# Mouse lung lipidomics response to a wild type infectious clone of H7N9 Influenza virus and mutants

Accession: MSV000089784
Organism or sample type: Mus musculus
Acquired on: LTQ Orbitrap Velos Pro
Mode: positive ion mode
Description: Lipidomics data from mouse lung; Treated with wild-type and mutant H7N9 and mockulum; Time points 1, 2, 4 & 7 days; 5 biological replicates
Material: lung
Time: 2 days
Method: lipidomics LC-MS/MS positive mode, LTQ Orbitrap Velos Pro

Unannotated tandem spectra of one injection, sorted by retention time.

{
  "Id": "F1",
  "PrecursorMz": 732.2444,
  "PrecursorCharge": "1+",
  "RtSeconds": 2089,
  "data": {"431.0540": 999,"447.0874": 904,"668.9894": 838,"371.0538": 538,"445.0638": 537,"430.0803": 495,"429.0445": 470,"373.1164": 464,"446.0762": 385,"372.0532": 320,"356.9921": 314,"184.0065": 271,"355.0941": 228,"223.0321": 158,"297.0205": 133,"281.0640": 131,"653.1091": 122,"299.0667": 99,"356.0363": 90,"283.0404": 87,"207.0390": 83,"521.1993": 77,"225.0502": 75,"208.9788": 72,"341.0255": 65,"282.0243": 61,"342.0924": 52,"505.0868": 40}
}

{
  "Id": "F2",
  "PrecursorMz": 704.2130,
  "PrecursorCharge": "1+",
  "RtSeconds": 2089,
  "data": {"669.0692": 999,"447.1326": 390,"431.2167": 292,"373.1044": 286,"445.2949": 185,"372.1127": 171,"430.1188": 148,"653.1584": 147,"446.2144": 141,"357.1330": 139,"371.0712": 102,"282.0902": 100,"355.1873": 96,"183.9767": 85,"299.0614": 72,"519.2670": 66,"429.0897": 62,"223.1253": 57,"314.9968": 52,"281.0328": 50,"521.2685": 49,"695.5690": 46,"283.0349": 38,"436.3985": 38,"206.9994": 37,"297.0998": 37,"356.3058": 35,"645.6372": 34}
}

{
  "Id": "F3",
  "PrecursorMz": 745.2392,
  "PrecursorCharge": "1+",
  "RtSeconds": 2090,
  "data": {"726.7512": 999,"647.6971": 880,"184.0849": 818,"621.5413": 559,"727.5479": 518,"585.2777": 453,"497.4430": 438,"394.4273": 423,"700.8943": 414,"601.0266": 412,"448.5347": 409,"672.8115": 384,"567.0421": 357,"625.2917": 357,"233.1688": 351,"629.7950": 345,"587.7424": 335,"429.3600": 311,"449.1471": 304,"682.7258": 282,"413.2620": 233,"251.1080": 225,"525.4271": 222,"687.4182": 219,"456.2569": 183,"622.5415": 164,"335.3382": 153,"557.1293": 151}
}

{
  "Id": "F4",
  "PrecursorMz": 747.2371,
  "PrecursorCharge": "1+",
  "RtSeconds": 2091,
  "data": {"184.0652": 999,"729.5270": 317,"649.5964": 111,"728.4894": 89,"687.7020": 75,"562.5001": 68,"463.2910": 55,"730.6322": 54,"457.2779": 52,"490.4293": 43,"685.4785": 42,"704.9415": 38,"185.0302": 37,"555.2439": 37,"599.4777": 37,"617.5070": 33,"465.3276": 32,"688.6008": 31,"478.3835": 31,"650.6453": 31,"702.9537": 30}
}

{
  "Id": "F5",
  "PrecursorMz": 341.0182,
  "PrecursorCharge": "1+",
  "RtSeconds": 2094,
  "data": {"323.3155": 999,"324.8708": 720,"305.3451": 436,"325.9598": 280,"281.2110": 168,"322.3765": 166,"299.2269": 104,"295.2266": 65,"267.1432": 57,"248.9948": 53,"285.2725": 46,"209.1386": 46,"283.1406": 42,"306.2401": 36,"201.0792": 33,"241.1824": 32,"198.2089": 32,"199.1643": 30,"326.7459": 30,"179.2076": 30}
}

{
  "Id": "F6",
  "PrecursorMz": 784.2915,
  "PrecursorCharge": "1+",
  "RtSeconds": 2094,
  "data": {"184.0735": 999,"100.1124": 466,"207.9982": 170,"185.0771": 73,"155.0105": 37,"125.0000": 36,"599.5057": 36}
}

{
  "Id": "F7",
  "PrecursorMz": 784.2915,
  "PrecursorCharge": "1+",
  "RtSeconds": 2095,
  "data": {"599.5389": 999,"183.9771": 686,"643.5153": 521,"421.2632": 320,"766.6425": 271,"725.5490": 263,"724.6187": 206,"207.9636": 164,"577.5839": 150,"765.8300": 147,"697.5330": 145,"667.2103": 127,"445.1030": 120,"473.3066": 116,"364.3180": 97,"686.5740": 93,"767.5314": 89,"497.3568": 83,"429.1359": 81,"642.6281": 80,"185.0372": 75,"748.5204": 63,"661.6658": 62,"395.3686": 61,"611.1839": 58,"726.6974": 56,"266.9576": 56,"696.6670": 55}
}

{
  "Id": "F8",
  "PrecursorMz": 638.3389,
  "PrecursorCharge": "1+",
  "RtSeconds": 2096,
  "data": {"582.2460": 999,"526.1836": 358,"581.2426": 143,"525.1802": 94,"393.0872": 82,"394.0900": 82,"337.0238": 56,"470.1194": 45,"415.0379": 39}
}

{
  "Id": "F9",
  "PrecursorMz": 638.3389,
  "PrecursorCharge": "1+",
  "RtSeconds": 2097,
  "data": {"582.2692": 999,"621.3362": 148,"581.2863": 140,"533.1373": 68,"431.0741": 63,"583.2379": 49,"473.0865": 31}
}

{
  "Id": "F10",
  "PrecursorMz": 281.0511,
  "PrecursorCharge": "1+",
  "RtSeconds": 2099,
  "data": {"263.2064": 999,"245.2585": 259,"235.2886": 123,"221.1393": 98,"223.0587": 82,"169.1115": 78,"239.2966": 64,"197.1027": 54,"211.0374": 51,"207.1289": 48,"125.0304": 47,"205.2009": 45,"123.0627": 41,"253.2173": 39,"195.2039": 37,"209.1316": 35,"237.2068": 32,"155.0936": 32}
}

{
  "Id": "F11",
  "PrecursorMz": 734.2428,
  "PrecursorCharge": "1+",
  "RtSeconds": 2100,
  "data": {"184.0289": 999,"447.1087": 772,"431.1872": 703,"671.2704": 579,"449.1479": 574,"433.0862": 471,"432.1275": 386,"373.1202": 377,"448.1807": 338,"357.1321": 275,"375.0417": 232,"374.1010": 218,"225.1429": 207,"430.2404": 200,"429.2304": 191,"371.2359": 167,"372.2044": 133,"358.1069": 128,"670.6547": 122,"355.1668": 115,"446.2492": 113,"299.1343": 106,"359.1724": 106,"655.0800": 98,"281.0792": 87,"209.0455": 86,"445.3842": 83,"283.1434": 78}
}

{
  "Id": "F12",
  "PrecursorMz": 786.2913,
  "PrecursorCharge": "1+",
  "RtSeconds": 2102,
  "data": {"601.5621": 999,"184.0289": 512,"768.5670": 297,"600.9039": 237,"645.5490": 139,"725.7760": 135,"207.9065": 107,"743.3019": 100,"750.7747": 93,"422.3214": 92,"727.5809": 86,"767.6268": 70,"644.6086": 68,"688.5731": 68,"579.5447": 64,"505.3266": 63,"687.5068": 62,"726.6798": 61,"568.3132": 60,"769.4535": 42,"456.4530": 42,"597.4362": 41,"701.3049": 41,"754.3622": 39,"421.2299": 38,"482.2388": 38,"435.5025": 37,"365.1777": 37}
}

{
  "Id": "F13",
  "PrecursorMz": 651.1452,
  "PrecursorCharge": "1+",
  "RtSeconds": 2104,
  "data": {"633.5888": 999,"632.7025": 767,"595.3943": 722,"341.3168": 695,"588.3719": 537,"587.6174": 410,"606.5187": 393,"591.4364": 392,"575.3391": 372,"429.0985": 324,"367.2867": 267,"594.6487": 265,"593.3887": 255,"634.4762": 254,"605.6967": 220,"562.7812": 209,"590.7639": 195,"159.1721": 190,"466.4810": 187,"183.0602": 184,"267.2833": 181,"553.5750": 180,"201.0833": 169,"512.2863": 169,"185.1050": 168,"173.2121": 164,"459.3175": 163,"515.4673": 160}
}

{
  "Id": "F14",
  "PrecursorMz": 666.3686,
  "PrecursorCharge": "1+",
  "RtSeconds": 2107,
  "data": {"621.3108": 999,"509.1851": 412,"565.2484": 120,"453.1236": 90,"335.1771": 89,"279.1146": 89,"271.2059": 67,"433.1547": 57,"223.0518": 50}
}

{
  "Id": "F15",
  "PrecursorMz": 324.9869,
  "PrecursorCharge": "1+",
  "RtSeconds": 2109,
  "data": {"307.2619": 999,"265.1787": 244,"267.2041": 192,"279.1429": 179,"289.2899": 169,"306.2216": 165,"283.2837": 136,"308.0577": 102,"123.0317": 97,"237.1148": 75,"280.1655": 72,"268.3044": 53,"269.2084": 47,"109.1378": 43,"199.1290": 43,"266.1921": 41,"251.1691": 41,"290.1534": 41,"203.0744": 37,"211.2275": 37,"165.1386": 36,"209.1237": 36,"282.2478": 35,"277.2921": 33,"247.1622": 30}
}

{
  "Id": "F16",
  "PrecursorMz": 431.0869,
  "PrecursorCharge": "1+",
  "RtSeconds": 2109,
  "data": {"361.0263": 999,"98.9843": 604,"343.0159": 575,"149.0450": 337,"359.0288": 160,"208.9532": 138,"360.0295": 134,"151.0417": 112,"341.0183": 98,"342.0184": 78,"431.0880": 70,"326.9845": 62,"210.9501": 61,"167.0557": 59,"150.0435": 48,"225.0428": 40,"311.2958": 35,"344.9983": 32}
}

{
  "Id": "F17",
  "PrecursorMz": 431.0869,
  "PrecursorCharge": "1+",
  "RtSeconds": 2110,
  "data": {"343.0127": 999,"320.8880": 215,"341.0063": 185,"342.0216": 161,"318.9292": 97,"343.6519": 77,"360.8929": 38,"413.3528": 36,"208.9844": 31}
}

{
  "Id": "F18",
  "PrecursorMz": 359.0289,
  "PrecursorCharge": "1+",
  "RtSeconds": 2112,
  "data": {"341.2206": 999,"271.0060": 736,"314.2715": 733,"342.2924": 534,"299.1606": 382,"268.8843": 352,"340.3518": 306,"269.8439": 277,"303.0542": 255,"267.0615": 194,"316.3739": 171,"296.1281": 167,"247.2159": 150,"182.0964": 139,"329.8985": 135,"201.2448": 130,"318.0184": 124,"317.2725": 118,"323.2368": 116,"343.0465": 110,"211.0875": 107,"283.0524": 97,"137.0615": 90,"279.1252": 87,"175.1200": 82,"173.1866": 79,"181.0736": 77,"109.0556": 71}
}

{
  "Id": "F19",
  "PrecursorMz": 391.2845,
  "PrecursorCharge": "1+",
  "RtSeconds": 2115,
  "data": {"148.9778": 999,"279.1481": 978,"113.0885": 334,"260.9818": 208,"167.0002": 167,"373.3945": 70}
}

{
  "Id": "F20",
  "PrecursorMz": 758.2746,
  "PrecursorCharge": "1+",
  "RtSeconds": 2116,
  "data": {"183.9771": 999,"503.0632": 780,"280.9766": 775,"429.0739": 469,"698.3625": 355,"341.0567": 218,"617.6256": 192,"355.0511": 158,"740.6716": 155,"699.6204": 153,"573.5771": 92,"741.3177": 84,"415.1150": 75,"713.6198": 56,"295.1440": 47,"184.8935": 47,"714.7388": 44,"299.0010": 44,"265.0331": 39,"551.6583": 37,"554.2753": 34,"221.1204": 32}
}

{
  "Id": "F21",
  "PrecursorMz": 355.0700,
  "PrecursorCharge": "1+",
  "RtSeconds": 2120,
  "data": {"268.0234": 999,"266.9716": 377,"311.3226": 122,"339.3063": 90,"338.2537": 87,"286.0594": 76,"340.1272": 71,"103.0676": 70,"269.1011": 51,"104.0480": 48,"176.1846": 37,"296.0245": 36,"105.1374": 35}
}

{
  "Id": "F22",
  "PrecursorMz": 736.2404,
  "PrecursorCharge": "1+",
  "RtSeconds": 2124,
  "data": {"183.9773": 999,"449.1010": 287,"673.2158": 254,"433.0645": 253,"184.9931": 219,"551.4571": 196,"432.1607": 183,"434.1152": 147,"375.1434": 146,"448.2313": 138,"435.0839": 135,"359.0479": 134,"451.2165": 134,"374.1039": 127,"450.1032": 102,"357.0988": 94,"656.9958": 86,"373.0769": 84,"431.1092": 83,"718.4679": 77,"672.4167": 76,"225.0747": 76,"717.7303": 71,"358.1062": 69,"595.5568": 68,"691.3312": 68,"447.2120": 63,"208.9746": 61}
}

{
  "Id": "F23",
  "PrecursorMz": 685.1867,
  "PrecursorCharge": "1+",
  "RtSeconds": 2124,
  "data": {"360.0294": 999,"359.0289": 955,"341.0185": 614,"356.0704": 613,"342.0190": 554,"149.0449": 527,"225.0426": 511,"355.0695": 500,"221.0844": 401,"430.0898": 360,"285.0098": 333,"239.0954": 243,"429.0910": 238,"222.0851": 160,"281.0517": 146,"300.0610": 141,"226.0428": 118,"286.0086": 109,"299.0618": 105,"401.9839": 98,"240.0951": 93,"418.9921": 88,"400.9861": 85,"167.0556": 81,"385.4669": 57,"179.9004": 56,"282.0517": 54,"157.9539": 53}
}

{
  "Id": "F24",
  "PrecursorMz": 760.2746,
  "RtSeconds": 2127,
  "data": {"183.9802": 999,"575.5044": 363,"280.9634": 230,"505.0892": 207,"742.6580": 127,"431.1087": 119,"504.0631": 111,"282.9568": 104,"355.0916": 94,"429.0616": 84,"503.0561": 72,"184.9929": 71,"371.0478": 65,"741.6022": 60,"743.5176": 55,"341.1104": 52,"619.7393": 42,"357.1222": 38,"281.9741": 36,"364.3167": 33,"430.0762": 32,"473.2633": 31,"343.0416": 31}
}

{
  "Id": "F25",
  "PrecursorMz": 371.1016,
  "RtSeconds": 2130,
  "data": {"195.0361": 999,"116.9682": 145,"355.0699": 127,"285.0100": 125,"329.0079": 113,"310.9973": 102,"268.9501": 79,"353.0443": 45,"159.0149": 32}
}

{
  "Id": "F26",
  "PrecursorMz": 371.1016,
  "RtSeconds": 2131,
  "data": {"355.0918": 999,"329.0169": 183,"259.1752": 123,"355.7335": 65,"195.0085": 52,"353.0952": 49,"241.1266": 37,"129.0345": 36,"146.9975": 30}
}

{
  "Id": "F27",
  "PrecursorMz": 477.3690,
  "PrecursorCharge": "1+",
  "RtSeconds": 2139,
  "data": {"459.3675": 999,"460.2719": 396,"432.3510": 304,"431.3468": 164,"441.5247": 151,"419.1894": 124,"371.0569": 109,"403.2834": 108,"414.2619": 80,"399.1872": 78,"351.0528": 70,"221.1367": 68,"387.1724": 65,"417.3649": 63,"111.0831": 61,"307.3146": 54,"391.9596": 52,"207.1216": 52,"401.3153": 50,"433.2479": 48,"186.1917": 46,"195.0082": 42,"413.3797": 41,"378.1843": 41,"390.4790": 39,"373.2897": 38,"375.2656": 38,"392.9505": 37}
}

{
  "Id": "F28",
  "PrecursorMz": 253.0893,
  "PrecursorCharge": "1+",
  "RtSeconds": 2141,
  "data": {"235.1429": 999,"210.9906": 744,"195.0123": 667,"59.0664": 379,"193.1024": 164,"217.2448": 150,"207.2535": 119,"197.1254": 97,"177.0863": 65,"194.0897": 44,"153.0802": 41,"113.1284": 40,"151.1260": 39,"123.1075": 34,"141.1757": 33}
}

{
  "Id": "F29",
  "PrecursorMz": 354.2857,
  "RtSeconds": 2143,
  "data": {"103.0767": 999,"175.0264": 707,"337.1639": 400,"266.9249": 187,"336.2839": 119,"309.2750": 40}
}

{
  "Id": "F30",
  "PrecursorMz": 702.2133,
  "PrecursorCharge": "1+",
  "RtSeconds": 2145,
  "data": {"445.0857": 999,"667.2413": 740,"429.0549": 660,"371.0499": 557,"223.0792": 258,"355.0662": 245,"666.5369": 189,"297.0843": 169,"685.5555": 143,"684.4725": 118,"281.0716": 91,"207.0542": 88,"463.0282": 86,"519.1659": 78,"315.1082": 76,"651.2104": 67,"341.0879": 64,"650.5479": 46,"485.0732": 36,"614.8563": 34}
}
